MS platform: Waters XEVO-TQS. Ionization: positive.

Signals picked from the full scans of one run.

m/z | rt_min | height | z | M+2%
124.054 | 2.87 | 3.6e6 | - | -
164.313 | 2.87 | 3.2e6 | - | -
282.787 | 2.87 | 3.1e6 | - | -
300.900 | 2.89 | 6.2e6 | - | -
142.167 | 2.89 | 5.0e6 | - | -
123.862 | 2.89 | 4.8e6 | - | -
123.542 | 2.89 | 4.0e6 | - | -
127.638 | 2.89 | 3.6e6 | - | -
133.591 | 2.89 | 3.4e6 | - | -
300.964 | 2.91 | 5.4e6 | - | -
143.832 | 2.91 | 3.2e6 | - | -
194.012 | 2.91 | 3.0e6 | - | -
194.076 | 2.92 | 3.6e6 | - | -
149.784 | 2.92 | 3.5e6 | - | -
282.723 | 2.94 | 3.9e6 | - | -
133.783 | 2.94 | 3.7e6 | - | -
74.258 | 2.96 | 4.5e6 | - | -
128.150 | 2.96 | 4.3e6 | - | -
198.812 | 2.96 | 4.2e6 | - | -
140.695 | 2.96 | 3.8e6 | - | -
129.942 | 2.96 | 3.4e6 | - | -
103.956 | 2.96 | 3.2e6 | - | -
123.670 | 2.96 | 3.0e6 | - | -
130.006 | 2.96 | 2.9e6 | - | -
129.814 | 2.97 | 4.7e6 | - | -
183.451 | 2.97 | 3.4e6 | - | -
98.196 | 2.97 | 3.4e6 | - | -
278.690 | 2.99 | 5.7e6 | - | -
163.289 | 2.99 | 5.2e6 | - | -
149.720 | 2.99 | 3.6e6 | - | -
190.619 | 2.99 | 3.5e6 | - | -
97.620 | 3.01 | 4.0e6 | - | -
278.626 | 3.01 | 3.8e6 | - | -
144.472 | 3.01 | 3.8e6 | - | -
104.020 | 3.01 | 3.3e6 | - | -
193.755 | 3.01 | 3.3e6 | - | -
85.011 | 3.01 | 2.9e6 | - | -
141.079 | 3.02 | 3.5e6 | - | -
161.305 | 3.02 | 3.3e6 | - | -
149.592 | 3.02 | 3.2e6 | - | -
278.562 | 3.02 | 3.2e6 | - | -
60.881 | 3.04 | 4.6e6 | - | -
190.939 | 3.04 | 4.5e6 | - | -
124.182 | 3.04 | 4.4e6 | - | -
143.896 | 3.04 | 3.9e6 | - | -
143.960 | 3.04 | 3.4e6 | - | -
61.009 | 3.04 | 3.4e6 | - | -
142.487 | 3.04 | 3.3e6 | - | -
84.691 | 3.04 | 3.1e6 | - | -
193.820 | 3.06 | 4.4e6 | - | -
149.912 | 3.06 | 4.1e6 | - | -
59.345 | 3.06 | 3.1e6 | - | -
199.580 | 3.07 | 3.9e6 | - | -
227.038 | 3.07 | 3.8e6 | - | -
121.366 | 3.07 | 3.7e6 | - | -
96.404 | 3.07 | 3.7e6 | - | -
140.631 | 3.07 | 2.9e6 | - | -
141.527 | 3.09 | 5.5e6 | - | -
110.485 | 3.09 | 4.5e6 | - | -
194.012 | 3.09 | 3.9e6 | - | -
129.750 | 3.09 | 3.8e6 | - | -
278.946 | 3.09 | 3.5e6 | - | -
194.140 | 3.09 | 3.2e6 | - | -
278.818 | 3.11 | 4.8e6 | - | -
140.375 | 3.11 | 3.8e6 | - | -
193.307 | 3.11 | 3.8e6 | - | -
193.884 | 3.11 | 3.6e6 | - | -
98.260 | 3.11 | 2.5e6 | - | -
124.054 | 3.14 | 4.9e6 | - | -
300.580 | 3.14 | 4.2e6 | - | -
150.168 | 3.14 | 3.7e6 | - | -
159.257 | 3.14 | 3.7e6 | - | -
115.989 | 3.14 | 3.6e6 | - | -
282.659 | 3.14 | 3.5e6 | - | -
141.399 | 3.14 | 3.5e6 | - | -
129.878 | 3.14 | 3.1e6 | - | -
127.766 | 3.16 | 4.9e6 | - | -
176.474 | 3.16 | 4.9e6 | - | -
115.605 | 3.16 | 3.7e6 | - | -
133.847 | 3.16 | 3.4e6 | - | -
127.638 | 3.16 | 3.4e6 | - | -
123.542 | 3.16 | 3.1e6 | - | -
198.876 | 3.16 | 2.9e6 | - | -
134.167 | 3.17 | 3.0e6 | - | -
143.191 | 3.17 | 3.0e6 | - | -
87.379 | 3.19 | 5.0e6 | - | -
278.626 | 3.19 | 4.1e6 | - | -
60.753 | 3.19 | 3.8e6 | - | -
131.863 | 3.19 | 2.6e6 | - | -
141.143 | 3.21 | 3.7e6 | - | -
227.166 | 3.21 | 3.4e6 | - | -
96.340 | 3.22 | 4.4e6 | - | -
60.369 | 3.22 | 4.1e6 | - | -
282.723 | 3.22 | 3.4e6 | - | -
102.100 | 3.22 | 3.3e6 | - | -
87.699 | 3.22 | 2.8e6 | - | -
99.860 | 3.24 | 4.1e6 | - | -
200.220 | 3.24 | 3.7e6 | - | -
104.212 | 3.24 | 3.3e6 | - | -
193.820 | 3.24 | 3.1e6 | - | -
